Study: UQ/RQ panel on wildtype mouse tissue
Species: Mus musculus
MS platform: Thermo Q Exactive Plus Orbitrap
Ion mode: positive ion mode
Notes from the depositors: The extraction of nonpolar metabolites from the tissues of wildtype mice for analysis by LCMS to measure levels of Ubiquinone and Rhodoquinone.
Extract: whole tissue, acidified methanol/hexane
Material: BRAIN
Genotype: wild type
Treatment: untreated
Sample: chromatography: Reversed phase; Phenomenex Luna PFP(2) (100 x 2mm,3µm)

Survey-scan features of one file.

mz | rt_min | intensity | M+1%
798.535 | 9.55 | 2.3e4 | -
941.704 | 9.56 | 2.6e4 | -
610.628 | 9.56 | 6.5e4 | -
915.691 | 9.56 | 2.8e4 | -
821.438 | 9.56 | 3.1e4 | 69
820.447 | 9.58 | 2.7e4 | -
614.485 | 9.58 | 2.5e4 | -
821.436 | 9.58 | 3.5e4 | 50
913.723 | 9.58 | 3.4e4 | -
798.541 | 9.58 | 2.3e4 | -
884.672 | 9.58 | 2.2e4 | -
638.619 | 9.59 | 2.3e4 | -
744.572 | 9.59 | 2.3e4 | -
822.446 | 9.59 | 2.3e4 | -
610.614 | 9.59 | 6.3e4 | -
890.632 | 9.60 | 2.6e4 | -
881.647 | 9.60 | 2.6e4 | 56
686.436 | 9.61 | 3.2e4 | -
918.705 | 9.61 | 3.8e4 | -
870.717 | 9.61 | 3.8e4 | 86
892.691 | 9.61 | 3.7e4 | -
915.693 | 9.61 | 3.2e4 | -
925.745 | 9.61 | 2.9e4 | 46
941.713 | 9.61 | 2.9e4 | -
939.731 | 9.61 | 2.8e4 | -
884.683 | 9.61 | 2.7e4 | -
943.715 | 9.61 | 2.7e4 | -
938.731 | 9.61 | 2.6e4 | -
625.398 | 9.61 | 2.5e4 | -
899.747 | 9.61 | 2.4e4 | -
889.670 | 9.61 | 2.3e4 | -
748.558 | 9.62 | 3.4e4 | -
614.488 | 9.63 | 2.9e4 | -
748.550 | 9.65 | 3.4e4 | -
621.442 | 9.65 | 2.9e4 | -
610.628 | 9.66 | 6.6e4 | -
666.640 | 9.67 | 2.3e4 | -
885.696 | 9.67 | 3.4e4 | -
941.702 | 9.67 | 2.3e4 | -
936.721 | 9.67 | 2.4e4 | -
884.679 | 9.67 | 2.3e4 | -
935.728 | 9.68 | 3.7e4 | -
912.716 | 9.68 | 2.8e4 | -
915.691 | 9.68 | 2.5e4 | -
772.529 | 9.69 | 3.1e4 | -
660.494 | 9.69 | 2.3e4 | -
880.388 | 9.70 | 6.0e4 | 77
611.633 | 9.70 | 3.3e4 | -
642.513 | 9.70 | 3.0e4 | -
912.735 | 9.70 | 2.8e4 | -
871.713 | 9.70 | 2.7e4 | -
625.310 | 9.70 | 3.2e4 | -
608.390 | 9.70 | 3.8e4 | -
701.406 | 9.70 | 3.8e4 | -
869.692 | 9.70 | 3.6e4 | -
828.001 | 9.70 | 3.0e4 | -
929.757 | 9.71 | 8.0e4 | -
799.595 | 9.71 | 6.6e4 | -
701.546 | 9.71 | 3.6e4 | -
650.876 | 9.71 | 2.8e4 | -
817.554 | 9.71 | 9.3e4 | -
810.625 | 9.71 | 8.1e4 | -
843.564 | 9.71 | 7.7e4 | -
765.296 | 9.71 | 7.5e4 | -
954.771 | 9.71 | 7.4e4 | -
848.646 | 9.71 | 5.0e4 | -
605.404 | 9.71 | 3.0e4 | -
872.721 | 9.71 | 2.5e4 | -
625.397 | 9.71 | 2.5e4 | -
761.462 | 9.71 | 2.3e4 | -
871.471 | 9.71 | 9.3e4 | -
928.462 | 9.71 | 7.5e4 | -
850.672 | 9.71 | 6.4e4 | 57
863.957 | 9.71 | 6.4e4 | -
815.976 | 9.71 | 5.8e4 | -
611.242 | 9.71 | 5.4e4 | -
902.762 | 9.71 | 4.9e4 | -
725.527 | 9.71 | 4.6e4 | -
900.748 | 9.71 | 4.6e4 | -
893.970 | 9.71 | 4.2e4 | -
759.578 | 9.71 | 4.2e4 | -
620.433 | 9.71 | 4.0e4 | -
920.377 | 9.71 | 3.9e4 | -
637.547 | 9.71 | 2.2e4 | -
631.557 | 9.71 | 9.6e4 | -
699.528 | 9.71 | 9.3e4 | 61
726.540 | 9.71 | 5.8e4 | -
790.950 | 9.71 | 5.3e4 | -
955.790 | 9.71 | 4.5e4 | -
639.567 | 9.71 | 3.5e4 | -
629.549 | 9.71 | 3.2e4 | -
663.347 | 9.71 | 3.1e4 | -
642.376 | 9.71 | 2.6e4 | -
611.535 | 9.71 | 2.5e4 | -
979.376 | 9.72 | 9.1e4 | -
875.488 | 9.72 | 8.3e4 | -
900.933 | 9.72 | 7.5e4 | -
641.362 | 9.72 | 5.4e4 | -
616.460 | 9.72 | 2.8e4 | -
872.953 | 9.72 | 8.7e4 | -
933.934 | 9.72 | 6.1e4 | -
958.385 | 9.72 | 5.9e4 | -
924.931 | 9.72 | 5.4e4 | -
603.307 | 9.72 | 3.2e4 | -
845.468 | 9.72 | 8.1e4 | 70
610.740 | 9.72 | 7.6e4 | -
844.993 | 9.72 | 6.4e4 | -
921.935 | 9.72 | 6.0e4 | 87
679.327 | 9.72 | 3.2e4 | -
610.238 | 9.72 | 2.6e4 | -
777.017 | 9.72 | 9.6e4 | -
858.963 | 9.72 | 8.6e4 | -
954.422 | 9.72 | 8.0e4 | -
817.562 | 9.72 | 7.5e4 | -
934.934 | 9.72 | 7.3e4 | -
848.982 | 9.72 | 7.1e4 | -
698.434 | 9.72 | 4.9e4 | -
765.064 | 9.72 | 4.0e4 | -
623.724 | 9.72 | 3.3e4 | -
620.301 | 9.72 | 2.9e4 | -
996.386 | 9.72 | 9.7e4 | -
817.465 | 9.72 | 8.7e4 | -
943.444 | 9.72 | 8.2e4 | -
907.946 | 9.72 | 6.8e4 | -
896.930 | 9.72 | 6.7e4 | -
930.931 | 9.72 | 6.2e4 | -
758.028 | 9.72 | 6.2e4 | -
948.406 | 9.72 | 5.3e4 | -
769.007 | 9.72 | 4.5e4 | -
888.449 | 9.73 | 9.2e4 | -
912.446 | 9.73 | 9.0e4 | -
924.390 | 9.73 | 8.8e4 | -
893.961 | 9.73 | 8.7e4 | -
763.004 | 9.73 | 7.6e4 | -
942.414 | 9.73 | 7.2e4 | -
770.015 | 9.73 | 6.3e4 | -
939.932 | 9.73 | 6.1e4 | -
985.395 | 9.73 | 5.5e4 | -
743.450 | 9.73 | 5.4e4 | -
908.418 | 9.73 | 9.0e4 | -
815.950 | 9.73 | 8.8e4 | -
941.443 | 9.73 | 8.4e4 | -
956.420 | 9.73 | 7.6e4 | -
919.927 | 9.73 | 6.2e4 | -
915.936 | 9.73 | 6.0e4 | -
977.396 | 9.73 | 5.8e4 | -
918.941 | 9.73 | 5.4e4 | -
961.901 | 9.73 | 5.0e4 | -
609.138 | 9.73 | 3.4e4 | -
979.390 | 9.73 | 8.2e4 | -
929.418 | 9.73 | 8.1e4 | -
921.920 | 9.73 | 7.5e4 | -
782.002 | 9.73 | 5.8e4 | -
733.573 | 9.73 | 5.8e4 | -
942.929 | 9.73 | 5.7e4 | 90
619.307 | 9.73 | 5.2e4 | -
936.932 | 9.73 | 4.3e4 | -
616.797 | 9.73 | 2.5e4 | -
786.996 | 9.73 | 9.2e4 | -
922.381 | 9.73 | 8.0e4 | -
910.930 | 9.73 | 6.8e4 | 151
780.994 | 9.73 | 5.8e4 | -
954.787 | 9.73 | 5.8e4 | -
614.636 | 9.73 | 3.9e4 | -
881.960 | 9.73 | 9.6e4 | -
866.968 | 9.73 | 9.5e4 | -
961.368 | 9.73 | 9.1e4 | -
873.960 | 9.73 | 8.7e4 | -
923.418 | 9.73 | 8.6e4 | -
832.991 | 9.73 | 8.5e4 | -
899.925 | 9.73 | 7.8e4 | -
908.914 | 9.73 | 7.8e4 | -
968.394 | 9.73 | 7.7e4 | -
778.022 | 9.73 | 7.5e4 | -
815.973 | 9.73 | 7.2e4 | -
913.934 | 9.73 | 7.0e4 | 108
867.982 | 9.73 | 6.7e4 | -
983.398 | 9.73 | 6.3e4 | -
911.947 | 9.73 | 6.0e4 | -
926.940 | 9.73 | 5.9e4 | -
984.413 | 9.73 | 5.9e4 | -
925.936 | 9.73 | 5.8e4 | -
780.025 | 9.73 | 5.7e4 | -
890.950 | 9.73 | 5.6e4 | -
946.411 | 9.73 | 5.5e4 | -
753.019 | 9.73 | 5.4e4 | -
928.938 | 9.73 | 5.3e4 | -
764.980 | 9.73 | 5.0e4 | -
702.810 | 9.73 | 4.2e4 | -
906.446 | 9.74 | 9.7e4 | -
863.966 | 9.74 | 8.3e4 | -
939.416 | 9.74 | 8.2e4 | -
872.961 | 9.74 | 8.1e4 | -
845.981 | 9.74 | 7.9e4 | -
774.009 | 9.74 | 5.2e4 | -
632.560 | 9.74 | 3.4e4 | -
627.205 | 9.74 | 3.1e4 | -
940.454 | 9.74 | 8.9e4 | -
846.960 | 9.74 | 8.0e4 | -
904.955 | 9.74 | 6.8e4 | -
924.935 | 9.74 | 6.1e4 | -
919.432 | 9.74 | 5.5e4 | -
611.540 | 9.74 | 2.3e4 | -
871.978 | 9.74 | 9.8e4 | 142
931.458 | 9.74 | 9.6e4 | -
824.951 | 9.74 | 9.6e4 | -
842.964 | 9.74 | 9.2e4 | -
921.390 | 9.74 | 8.8e4 | -
735.571 | 9.74 | 8.4e4 | -
764.898 | 9.74 | 8.2e4 | 161
900.947 | 9.74 | 7.4e4 | -
823.973 | 9.74 | 7.3e4 | -
885.958 | 9.74 | 7.1e4 | -
706.550 | 9.74 | 6.1e4 | -
641.370 | 9.74 | 4.7e4 | -
785.997 | 9.74 | 9.4e4 | 71
824.974 | 9.74 | 8.8e4 | -
779.026 | 9.74 | 8.2e4 | -
699.534 | 9.74 | 6.9e4 | -
914.451 | 9.74 | 6.8e4 | 99
929.776 | 9.74 | 6.5e4 | -
903.950 | 9.74 | 6.5e4 | -
874.984 | 9.74 | 6.3e4 | -
987.382 | 9.74 | 6.2e4 | 78
927.935 | 9.74 | 5.5e4 | -
791.024 | 9.74 | 5.4e4 | -
721.577 | 9.74 | 5.1e4 | -
617.793 | 9.74 | 2.5e4 | -
862.969 | 9.74 | 9.8e4 | -
836.974 | 9.74 | 9.4e4 | -
799.493 | 9.74 | 8.5e4 | -
764.151 | 9.74 | 8.5e4 | -
846.972 | 9.74 | 7.9e4 | -
977.375 | 9.74 | 5.9e4 | -
963.553 | 9.74 | 5.7e4 | -
673.868 | 9.74 | 4.9e4 | -
739.508 | 9.74 | 4.6e4 | -
695.506 | 9.74 | 4.3e4 | -
743.457 | 9.74 | 3.8e4 | -
887.447 | 9.75 | 9.2e4 | -
880.956 | 9.75 | 8.4e4 | -
882.959 | 9.75 | 7.4e4 | -
631.565 | 9.75 | 6.8e4 | -
724.527 | 9.75 | 5.5e4 | -
908.492 | 9.75 | 7.4e4 | -
664.890 | 9.75 | 4.1e4 | -
674.371 | 9.75 | 5.5e4 | -
619.188 | 9.75 | 6.8e4 | 40
905.457 | 9.75 | 6.5e4 | -
942.455 | 9.75 | 5.4e4 | -
938.432 | 9.75 | 4.6e4 | -
621.198 | 9.75 | 4.4e4 | -
618.191 | 9.75 | 2.9e4 | -
810.602 | 9.76 | 9.2e4 | -
876.477 | 9.76 | 6.2e4 | -
850.979 | 9.76 | 5.0e4 | -
759.571 | 9.76 | 4.6e4 | -
837.976 | 9.76 | 4.0e4 | -
733.607 | 9.76 | 6.9e4 | -
811.488 | 9.76 | 6.8e4 | -
949.552 | 9.76 | 4.6e4 | -
652.387 | 9.76 | 3.8e4 | -
636.391 | 9.76 | 3.7e4 | -
780.987 | 9.76 | 3.0e4 | -
859.967 | 9.76 | 4.1e4 | -
884.554 | 9.76 | 8.8e4 | -
891.654 | 9.76 | 3.9e4 | -
765.998 | 9.76 | 3.7e4 | -
761.594 | 9.77 | 7.8e4 | -
783.005 | 9.77 | 5.0e4 | -
839.961 | 9.77 | 5.0e4 | -
863.979 | 9.77 | 3.6e4 | -
868.980 | 9.77 | 3.1e4 | -
730.433 | 9.77 | 2.5e4 | -
848.982 | 9.77 | 3.9e4 | -
627.206 | 9.77 | 3.4e4 | -
782.002 | 9.77 | 3.1e4 | -
626.206 | 9.77 | 2.9e4 | -
882.511 | 9.77 | 7.6e4 | -
771.584 | 9.77 | 7.6e4 | -
941.473 | 9.77 | 5.4e4 | -
835.606 | 9.77 | 3.9e4 | -
885.441 | 9.77 | 9.8e4 | -
915.458 | 9.77 | 6.0e4 | -
794.996 | 9.77 | 5.7e4 | -
910.487 | 9.77 | 5.4e4 | -
827.013 | 9.77 | 4.9e4 | -
721.580 | 9.77 | 4.8e4 | -
819.005 | 9.77 | 4.2e4 | -
867.980 | 9.77 | 3.4e4 | -
859.975 | 9.77 | 3.2e4 | -
771.994 | 9.77 | 2.5e4 | -
795.572 | 9.77 | 7.4e4 | -
821.962 | 9.77 | 4.2e4 | -
830.992 | 9.77 | 3.9e4 | -
787.646 | 9.78 | 7.0e4 | -
852.969 | 9.78 | 4.6e4 | -
939.459 | 9.78 | 4.0e4 | -
610.337 | 9.78 | 3.5e4 | -
814.678 | 9.78 | 8.4e4 | -
944.539 | 9.78 | 7.7e4 | -
818.570 | 9.78 | 7.2e4 | -
917.458 | 9.78 | 6.9e4 | -
800.509 | 9.78 | 4.7e4 | -
857.966 | 9.78 | 4.2e4 | -
729.462 | 9.78 | 3.2e4 | -
870.964 | 9.78 | 3.1e4 | -
805.457 | 9.78 | 6.8e4 | -
861.427 | 9.78 | 8.4e4 | -
942.478 | 9.78 | 5.6e4 | -
883.539 | 9.78 | 5.3e4 | -
875.485 | 9.79 | 7.3e4 | -
909.526 | 9.79 | 5.6e4 | -
906.480 | 9.79 | 4.7e4 | -
825.482 | 9.79 | 3.8e4 | -
917.466 | 9.79 | 6.5e4 | -
870.457 | 9.79 | 6.0e4 | -
811.514 | 9.79 | 4.8e4 | -
636.388 | 9.79 | 2.3e4 | -
695.504 | 9.79 | 2.8e4 | -
815.539 | 9.79 | 5.4e4 | -
790.238 | 9.79 | 5.3e4 | -
813.013 | 9.79 | 5.1e4 | -
811.683 | 9.79 | 4.9e4 | -
856.958 | 9.79 | 2.8e4 | -
825.470 | 9.80 | 4.0e4 | -
862.452 | 9.80 | 3.9e4 | -
765.065 | 9.80 | 2.4e4 | -
805.591 | 9.80 | 6.7e4 | -
842.450 | 9.80 | 5.2e4 | -
928.586 | 9.80 | 4.7e4 | -
945.547 | 9.80 | 4.5e4 | -
818.005 | 9.80 | 3.8e4 | -
863.466 | 9.80 | 3.8e4 | -
846.965 | 9.80 | 3.1e4 | -
811.002 | 9.80 | 2.4e4 | -
700.535 | 9.80 | 2.3e4 | -
631.556 | 9.80 | 5.6e4 | -
805.474 | 9.80 | 4.9e4 | -
954.785 | 9.80 | 3.7e4 | -
616.188 | 9.80 | 2.3e4 | -
909.544 | 9.80 | 4.6e4 | -
830.431 | 9.80 | 3.8e4 | -
878.426 | 9.80 | 3.6e4 | -
946.321 | 9.80 | 3.3e4 | -
810.539 | 9.81 | 5.7e4 | -
653.540 | 9.81 | 5.5e4 | -
827.488 | 9.81 | 4.9e4 | -
830.567 | 9.81 | 4.1e4 | -
889.455 | 9.81 | 3.4e4 | -
620.360 | 9.81 | 2.5e4 | -
789.625 | 9.81 | 9.4e4 | -
932.443 | 9.81 | 8.7e4 | -
764.898 | 9.81 | 5.1e4 | -
907.450 | 9.81 | 4.8e4 | -
948.320 | 9.81 | 3.6e4 | 91
767.013 | 9.81 | 2.3e4 | -
814.691 | 9.81 | 7.5e4 | -
842.565 | 9.81 | 5.5e4 | -
792.663 | 9.81 | 5.2e4 | -
863.448 | 9.81 | 4.7e4 | -
827.681 | 9.81 | 3.5e4 | -
901.465 | 9.81 | 3.3e4 | -
620.219 | 9.81 | 2.4e4 | -
984.439 | 9.81 | 4.0e4 | -
862.443 | 9.81 | 2.9e4 | -
883.428 | 9.81 | 7.6e4 | -
824.451 | 9.81 | 4.6e4 | -
876.550 | 9.81 | 4.1e4 | -
763.609 | 9.81 | 3.0e4 | -
969.396 | 9.81 | 2.8e4 | -
785.584 | 9.81 | 2.7e4 | -
648.625 | 9.81 | 2.5e4 | -
898.474 | 9.82 | 8.3e4 | 88
892.644 | 9.82 | 8.0e4 | 39
811.706 | 9.82 | 6.4e4 | -
763.505 | 9.82 | 4.2e4 | -
873.476 | 9.82 | 4.1e4 | -
983.297 | 9.82 | 3.1e4 | -
882.437 | 9.82 | 8.1e4 | -
914.451 | 9.82 | 6.5e4 | -
883.539 | 9.82 | 6.3e4 | -
929.435 | 9.82 | 3.8e4 | -
833.451 | 9.82 | 3.7e4 | -
987.431 | 9.82 | 3.5e4 | -
950.319 | 9.82 | 2.7e4 | -
736.538 | 9.82 | 2.5e4 | -
771.567 | 9.82 | 5.9e4 | -
792.983 | 9.82 | 5.2e4 | -
854.956 | 9.82 | 2.7e4 | -
965.378 | 9.82 | 2.6e4 | -
937.449 | 9.82 | 4.3e4 | -
864.616 | 9.82 | 2.6e4 | -
818.002 | 9.82 | 2.6e4 | -
945.573 | 9.83 | 6.3e4 | -
984.455 | 9.83 | 5.5e4 | -
765.750 | 9.83 | 5.3e4 | -
992.396 | 9.83 | 4.7e4 | -
946.306 | 9.83 | 4.4e4 | 77
876.407 | 9.83 | 3.3e4 | 78
